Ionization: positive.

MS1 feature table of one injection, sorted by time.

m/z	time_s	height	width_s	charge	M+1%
352.177	452	2.2e4	3	1	19
311.152	452	2.0e4	3	-	-
334.204	452	8.9e3	3	1	19
313.147	452	7.8e3	3	1	17
318.225	452	7.5e3	3	1	31
293.177	452	6.8e3	2	-	-
343.287	453	1.7e4	17	-	-
238.222	453	1.1e4	3	-	-
368.199	453	3.4e4	3	2	42
735.671	453	1.6e4	3	-	-
368.697	453	1.3e4	3	2	28
796.546	453	6.5e3	2	-	-
455.181	454	2.6e4	3	1	23
714.737	454	2.5e4	2	-	-
377.186	454	1.9e4	3	2	43
473.416	454	1.6e4	2	-	-
159.076	454	1.4e4	3	1	10
753.359	454	1.0e4	3	1	36
325.138	454	8.8e3	2	-	-
378.183	454	8.1e3	3	2	45
360.209	454	7.9e3	3	2	59
529.252	454	6.8e3	2	1	27
721.185	454	1.8e4	3	-	-
804.399	454	9.6e3	3	1	39
484.435	455	1.8e4	3	1	29
327.217	455	2.9e4	3	1	30
235.169	455	2.8e4	3	1	16
118.066	455	2.3e4	43	-	-
510.451	455	1.8e4	3	1	29
669.416	455	1.8e4	5	1	36
717.682	455	1.8e4	2	-	-
687.389	455	1.4e4	3	1	42
627.532	455	9.9e3	30	1	41
603.534	455	8.5e3	34	1	39
203.180	455	7.4e3	3	-	-
703.844	455	7.0e3	3	-	-
757.377	455	5.9e3	3	1	31
209.154	455	5.4e3	3	-	-
191.179	455	5.0e3	3	-	-
563.264	455	4.7e3	4	1	47
346.272	455	4.5e3	3	-	-
358.165	455	4.5e3	3	-	-
792.584	455	4.4e3	3	-	-
221.154	455	5.0e4	3	1	12
806.564	455	3.8e4	3	1	37
733.380	455	3.1e4	2	1	40
768.582	455	2.4e4	3	-	-
259.170	455	2.3e4	3	1	17
754.535	455	2.3e4	3	-	-
782.851	455	1.8e4	2	-	-
184.073	455	1.6e4	55	-	-
207.137	455	1.4e4	3	1	11
359.166	455	1.3e4	4	-	-
766.571	455	1.2e4	3	1	36
605.550	455	1.0e4	31	1	38
217.158	455	8.8e3	2	-	-
245.227	455	8.3e3	3	1	21
128.061	455	7.5e3	3	-	-
249.185	455	7.1e3	3	-	-
365.158	455	6.9e3	3	-	-
115.055	455	6.4e3	3	-	-
223.170	455	6.2e3	3	-	-
131.085	455	6.1e3	3	-	-
747.599	455	5.4e3	14	1	23
135.117	455	5.2e3	3	-	-
236.171	455	5.0e3	3	-	-
177.163	455	4.9e3	3	-	-
171.117	455	4.8e3	3	-	-
793.552	455	4.8e3	2	-	-
189.125	455	4.6e3	3	-	-
121.100	455	4.5e3	3	-	-
270.279	456	3.4e4	3	1	16
850.552	456	1.9e4	3	1	36
813.683	456	1.9e4	33	1	44
341.305	456	1.5e4	13	1	20
851.553	456	8.2e3	3	-	-
411.182	456	8.2e3	5	1	23
666.480	456	7.9e3	3	1	30
744.592	456	7.5e3	43	1	47
675.432	456	5.9e3	2	1	39
633.520	456	5.3e3	3	1	38
417.199	456	4.9e3	4	-	-
876.570	456	4.9e3	3	1	45
480.346	456	4.6e4	3	1	20
583.323	456	1.6e4	11	1	26
583.327	456	1.4e4	4	1	29
502.328	456	7.3e3	4	1	24
565.312	457	9.1e3	12	-	-
425.288	457	1.3e4	3	-	-
282.281	457	2.8e4	4	1	19
185.117	457	6.3e3	3	-	-
623.316	458	2.4e4	14	-	-
229.142	459	4.7e3	9	-	-
343.287	459	1.7e4	23	2	44
217.104	459	5.6e3	7	-	-
387.182	459	2.6e4	3	1	20
369.209	459	2.0e4	3	-	-
506.361	460	6.4e3	3	1	26
407.259	460	5.5e3	6	-	-
375.228	460	2.5e4	3	-	-
645.298	460	4.7e3	15	1	30
624.318	461	6.1e3	9	-	-
443.216	461	4.8e3	3	-	-
747.607	461	4.5e3	4	-	-
376.319	461	9.9e3	4	1	25
360.222	461	9.0e3	3	-	-
724.506	461	7.3e3	3	-	-
437.194	461	6.7e3	22	1	28
546.488	461	5.4e3	3	1	33
259.242	461	4.6e3	3	-	-
754.537	461	5.0e4	3	1	35
281.247	461	3.9e4	3	-	-
319.196	461	3.6e4	3	1	17
835.663	461	3.5e4	3	1	41
725.830	461	2.7e4	2	1	6
766.573	461	2.6e4	3	1	34
798.540	461	2.6e4	4	1	33
794.591	461	2.1e4	3	-	-
723.493	461	1.6e4	3	-	-
361.235	461	1.5e4	61	-	-
666.481	461	1.5e4	3	1	34
834.596	461	1.5e4	3	-	-
792.585	461	1.3e4	3	-	-
876.568	461	1.3e4	3	1	46
793.552	461	1.2e4	3	-	-
741.534	461	1.2e4	4	-	-
707.373	461	1.2e4	3	-	-
393.198	461	9.8e3	3	1	18
344.243	461	9.4e3	3	1	36
796.606	461	9.3e3	4	-	-
469.230	461	8.8e3	3	1	20
189.164	461	8.1e3	3	-	-
816.582	461	7.9e3	3	1	28
161.133	461	7.1e3	3	-	-
577.520	461	7.0e3	27	-	-
790.559	461	7.0e3	3	1	37
193.159	461	6.9e3	3	-	-
757.542	461	6.2e3	3	-	-
149.131	461	5.8e3	3	-	-
179.142	461	5.6e3	3	-	-
667.495	461	5.2e3	3	-	-
133.101	461	4.9e3	2	-	-
461.187	461	4.9e3	3	-	-
752.528	461	4.9e3	26	-	-
768.581	462	5.3e4	3	1	34
325.212	462	2.9e4	3	1	16
756.548	462	2.6e4	3	-	-
832.580	462	2.1e4	3	1	38
848.540	462	1.1e4	3	1	37
742.547	462	1.0e4	3	1	50
783.074	462	9.7e3	2	-	-
639.391	462	9.4e3	3	1	44
175.148	462	8.7e3	3	-	-
447.249	462	8.6e3	10	1	18
740.555	462	8.4e3	3	-	-
824.554	462	7.9e3	4	1	30
808.873	462	7.2e3	2	-	-
804.550	462	6.9e3	3	1	37
341.162	462	6.6e3	4	-	-
818.597	462	6.5e3	3	1	36
147.117	462	5.8e3	3	-	-
207.174	462	5.7e3	3	-	-
764.547	462	5.0e3	3	1	37
221.227	462	4.9e3	3	-	-
303.216	462	4.9e3	3	-	-
335.165	462	1.3e4	4	1	21
878.580	462	5.8e3	4	1	35
163.148	462	5.7e3	3	-	-
709.377	462	4.3e3	2	1	41
379.279	463	5.1e3	2	-	-
357.300	463	3.2e4	3	1	21
265.253	463	2.6e4	3	-	-
247.241	463	7.7e3	3	-	-
441.252	463	5.0e3	3	-	-
624.325	463	5.0e3	3	-	-
379.284	463	4.5e3	3	-	-
537.340	463	2.7e4	19	-	-
407.317	463	6.8e3	2	-	-
429.298	463	6.6e3	3	1	24
713.445	464	4.8e3	24	-	-
415.236	464	8.3e3	3	1	25
185.115	464	8.7e3	73	-	-
353.266	464	8.3e3	3	-	-
427.305	467	5.7e3	41	-	-
510.355	467	4.6e4	3	1	22
125.084	468	1.2e4	13	-	-
210.127	468	8.3e3	3	1	19
584.473	468	5.6e3	3	1	34
574.385	468	2.4e4	3	1	27
229.139	468	5.7e3	18	-	-
552.401	468	5.1e4	3	1	24
104.107	468	6.6e3	6	-	-
331.262	469	2.4e4	2	1	20
387.183	469	6.7e3	3	1	24
375.229	469	1.7e4	3	-	-
665.466	469	7.5e3	49	-	-
379.283	469	5.1e4	3	1	17
265.253	469	4.6e4	3	1	19
441.249	469	1.3e4	4	1	22
376.274	469	6.2e3	2	2	49
